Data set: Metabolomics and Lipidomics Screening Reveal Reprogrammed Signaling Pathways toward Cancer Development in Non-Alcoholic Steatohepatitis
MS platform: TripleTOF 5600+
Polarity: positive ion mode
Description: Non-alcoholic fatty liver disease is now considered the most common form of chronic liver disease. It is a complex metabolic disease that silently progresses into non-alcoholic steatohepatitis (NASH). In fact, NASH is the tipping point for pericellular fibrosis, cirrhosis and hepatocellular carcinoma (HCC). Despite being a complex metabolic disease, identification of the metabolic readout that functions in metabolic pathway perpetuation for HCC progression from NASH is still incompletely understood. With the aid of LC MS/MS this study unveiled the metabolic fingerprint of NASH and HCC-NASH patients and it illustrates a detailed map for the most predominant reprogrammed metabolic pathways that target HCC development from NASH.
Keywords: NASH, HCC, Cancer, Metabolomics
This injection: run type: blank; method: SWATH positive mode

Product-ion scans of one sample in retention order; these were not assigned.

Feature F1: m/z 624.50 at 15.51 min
x = [221.083, 281.047, 355.070, 356.072, 610.183, 611.177, 612.182, 613.182, 614.171, 616.473]
abundance = [190, 136, 639, 244, 999, 787, 545, 198, 138, 135]

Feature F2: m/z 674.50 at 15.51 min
x = [341.019, 355.068, 429.090, 430.094, 524.518, 652.317, 652.419, 659.368, 660.479, 668.390]
abundance = [624, 355, 999, 493, 304, 466, 425, 327, 326, 371]

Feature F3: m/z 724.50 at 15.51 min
x = [336.696, 414.219, 691.416, 701.378, 704.384, 706.396, 707.415, 711.409, 718.485, 721.466]
abundance = [800, 706, 671, 579, 953, 815, 746, 817, 999, 622]

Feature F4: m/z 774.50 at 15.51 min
x = [414.216, 415.216, 729.312, 730.313, 758.227, 759.225, 760.222, 761.217, 764.359, 765.363]
abundance = [999, 288, 468, 252, 543, 558, 381, 330, 781, 391]

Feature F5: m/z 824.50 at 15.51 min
x = [355.074, 624.631, 678.369, 801.328, 801.418, 803.415, 804.347, 814.533, 815.450, 824.499]
abundance = [922, 779, 709, 770, 999, 992, 882, 668, 999, 844]

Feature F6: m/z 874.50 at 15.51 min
x = [558.482, 634.405, 643.571, 671.451, 854.413, 857.498, 859.051, 863.442, 864.980, 867.516]
abundance = [699, 777, 786, 761, 693, 772, 772, 780, 775, 999]

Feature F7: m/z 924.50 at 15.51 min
x = [636.419, 689.426, 692.370, 694.378, 708.339, 712.363, 768.313, 906.261, 922.015, 922.985]
abundance = [564, 468, 691, 678, 612, 492, 766, 496, 999, 520]

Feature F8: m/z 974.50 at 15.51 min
x = [690.368, 844.234, 862.189, 864.225, 900.188, 902.205, 914.195, 928.154, 934.141, 972.157]
abundance = [620, 686, 747, 671, 712, 760, 999, 666, 777, 738]

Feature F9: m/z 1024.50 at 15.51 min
x = [708.371, 932.171, 1003.148, 1004.101, 1006.072, 1007.487, 1008.139, 1010.105, 1012.451, 1018.022]
abundance = [682, 608, 587, 881, 999, 557, 662, 557, 558, 666]

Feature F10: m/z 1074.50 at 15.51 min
x = [112.894, 808.294, 992.081, 1004.137, 1053.335, 1054.074, 1054.528, 1056.276, 1063.098, 1065.826]
abundance = [840, 658, 967, 854, 939, 745, 621, 995, 754, 999]

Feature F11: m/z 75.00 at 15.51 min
x = [53.002, 53.039, 55.053, 59.050, 60.046, 60.079, 61.035, 69.046, 70.065, 72.082]
abundance = [123, 68, 105, 999, 74, 65, 109, 209, 95, 56]

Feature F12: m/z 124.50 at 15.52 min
x = [58.065, 59.050, 59.074, 65.039, 72.082, 73.066, 91.055, 118.087, 121.030, 122.095]
abundance = [726, 233, 173, 264, 130, 272, 145, 999, 155, 165]

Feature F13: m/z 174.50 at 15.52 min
x = [59.050, 73.066, 107.051, 117.065, 131.084, 135.045, 135.105, 149.025, 158.156, 163.040]
abundance = [258, 476, 291, 324, 260, 636, 442, 968, 999, 291]

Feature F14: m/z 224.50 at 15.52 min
x = [131.088, 149.024, 159.068, 165.055, 177.056, 205.158, 206.163, 214.253, 217.109, 220.182]
abundance = [147, 603, 201, 240, 176, 489, 154, 999, 235, 257]

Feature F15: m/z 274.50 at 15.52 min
x = [57.070, 121.029, 144.176, 149.024, 150.028, 201.046, 205.087, 256.300, 257.307, 270.278]
abundance = [33, 34, 28, 999, 94, 29, 80, 420, 115, 32]

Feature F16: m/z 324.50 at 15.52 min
x = [59.049, 112.896, 115.113, 173.153, 307.247, 308.252, 312.325, 313.332, 314.341, 317.115]
abundance = [267, 139, 160, 243, 999, 184, 513, 199, 439, 173]

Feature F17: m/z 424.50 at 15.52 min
x = [112.897, 257.077, 376.262, 409.282, 410.296, 414.218, 415.223, 416.218, 417.209, 421.320]
abundance = [74, 107, 382, 190, 74, 999, 377, 178, 71, 136]

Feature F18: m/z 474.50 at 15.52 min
x = [147.067, 341.021, 342.019, 343.018, 369.121, 429.091, 430.095, 445.118, 446.120, 447.120]
abundance = [250, 800, 300, 218, 223, 711, 232, 999, 402, 274]

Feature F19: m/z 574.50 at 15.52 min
x = [214.253, 222.079, 551.266, 553.237, 559.079, 562.337, 563.348, 568.298, 570.304, 571.294]
abundance = [964, 609, 649, 742, 999, 686, 658, 689, 567, 938]

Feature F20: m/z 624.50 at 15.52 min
x = [221.085, 266.998, 281.055, 355.069, 356.068, 610.179, 611.182, 612.178, 613.179, 616.467]
abundance = [198, 125, 139, 733, 256, 999, 805, 491, 199, 127]

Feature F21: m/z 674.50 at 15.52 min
x = [221.086, 341.019, 355.075, 429.091, 430.089, 651.397, 652.323, 653.321, 654.329, 661.329]
abundance = [384, 298, 396, 999, 485, 297, 453, 328, 618, 411]

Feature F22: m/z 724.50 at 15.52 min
x = [262.762, 264.750, 345.202, 560.496, 702.356, 706.365, 706.440, 709.438, 710.328, 721.489]
abundance = [560, 515, 562, 513, 683, 533, 609, 999, 767, 539]

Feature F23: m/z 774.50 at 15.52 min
x = [414.214, 415.216, 729.308, 730.314, 758.215, 759.227, 759.393, 760.216, 764.345, 765.354]
abundance = [743, 196, 474, 165, 613, 359, 173, 214, 999, 429]

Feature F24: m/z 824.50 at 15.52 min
x = [112.892, 534.518, 624.624, 627.606, 805.481, 812.450, 813.492, 814.464, 815.417, 821.310]
abundance = [514, 642, 788, 630, 999, 573, 574, 574, 543, 648]

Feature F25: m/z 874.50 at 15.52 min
x = [560.490, 616.442, 624.420, 668.493, 673.436, 678.435, 687.411, 853.468, 867.470, 871.470]
abundance = [376, 477, 299, 999, 308, 309, 450, 464, 311, 311]

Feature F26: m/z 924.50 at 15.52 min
x = [618.445, 692.378, 694.354, 706.353, 708.343, 840.275, 901.466, 902.562, 905.434, 922.008]
abundance = [451, 463, 553, 451, 679, 426, 579, 408, 544, 999]

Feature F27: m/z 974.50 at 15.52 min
x = [616.468, 710.346, 844.278, 860.224, 900.213, 914.176, 920.171, 932.173, 962.448, 968.177]
abundance = [644, 997, 663, 885, 746, 939, 754, 765, 999, 905]

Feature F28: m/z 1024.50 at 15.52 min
x = [468.563, 957.229, 972.137, 992.108, 1006.063, 1008.077, 1010.079, 1012.064, 1014.098, 1022.118]
abundance = [585, 611, 869, 507, 740, 742, 685, 999, 599, 686]

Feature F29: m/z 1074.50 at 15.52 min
x = [692.397, 777.330, 942.184, 960.134, 1010.062, 1024.097, 1051.540, 1053.097, 1059.045, 1059.578]
abundance = [405, 649, 851, 433, 392, 887, 999, 400, 501, 702]

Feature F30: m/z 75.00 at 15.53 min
x = [53.002, 53.037, 58.064, 59.049, 60.050, 60.081, 61.028, 69.044, 70.065, 72.080]
abundance = [139, 86, 71, 999, 107, 61, 105, 362, 146, 71]
